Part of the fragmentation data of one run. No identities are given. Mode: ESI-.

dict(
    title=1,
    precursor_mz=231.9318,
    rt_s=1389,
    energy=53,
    ms2=[(61.988,100),(67.004,11),(91.988,15),(91.993,18),(99.927,14),(145.083,12),(203.993,11)]
)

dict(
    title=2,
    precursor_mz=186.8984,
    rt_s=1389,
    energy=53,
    ms2=[(54.078,10),(61.988,100),(109.076,8),(122.896,36)]
)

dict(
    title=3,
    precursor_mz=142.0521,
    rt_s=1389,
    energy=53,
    ms2=[(50.625,89),(53.606,92),(60.136,92),(60.139,95),(74.740,100)]
)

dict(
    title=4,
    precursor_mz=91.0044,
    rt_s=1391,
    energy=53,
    ms2=[(50.534,97),(57.440,100)]
)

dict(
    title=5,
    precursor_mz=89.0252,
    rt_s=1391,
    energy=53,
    ms2=[(51.684,2),(53.679,2),(58.710,2),(63.974,2),(87.328,2),(89.025,100)]
)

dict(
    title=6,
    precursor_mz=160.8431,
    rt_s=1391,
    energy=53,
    ms2=[(71.993,3),(91.991,6),(128.038,3),(160.843,100)]
)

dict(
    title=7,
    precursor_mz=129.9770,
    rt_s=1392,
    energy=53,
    ms2=[(61.988,100),(91.991,5)]
)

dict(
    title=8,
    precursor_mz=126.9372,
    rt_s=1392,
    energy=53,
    ms2=[(65.472,15),(82.946,100),(86.065,15),(109.893,14)]
)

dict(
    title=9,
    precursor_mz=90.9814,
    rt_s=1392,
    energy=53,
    ms2=[(54.427,73),(54.639,75),(62.594,92),(63.667,100),(65.740,89),(85.235,82),(85.685,86)]
)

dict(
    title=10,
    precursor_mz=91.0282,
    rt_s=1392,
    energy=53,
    ms2=[(63.716,100),(67.181,72),(70.921,88),(73.994,76),(77.397,79)]
)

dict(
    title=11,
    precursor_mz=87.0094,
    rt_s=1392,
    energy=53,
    ms2=[(54.653,84),(58.221,87),(66.907,100)]
)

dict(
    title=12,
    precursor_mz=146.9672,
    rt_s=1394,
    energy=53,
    ms2=[(61.988,100)]
)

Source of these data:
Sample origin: Mus musculus
MS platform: Thermo Q Exactive Orbitrap
This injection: dose: 3 µg per mouse; treatment: intracerebroventricular leptin; time: 4 h after injection; material: duodenum intestinal content; sample source: Intestinal content; chromatography: HILIC; Merck SeQuant ZIC-HILIC (150 x 2.1 mm, 5 µm)
Study: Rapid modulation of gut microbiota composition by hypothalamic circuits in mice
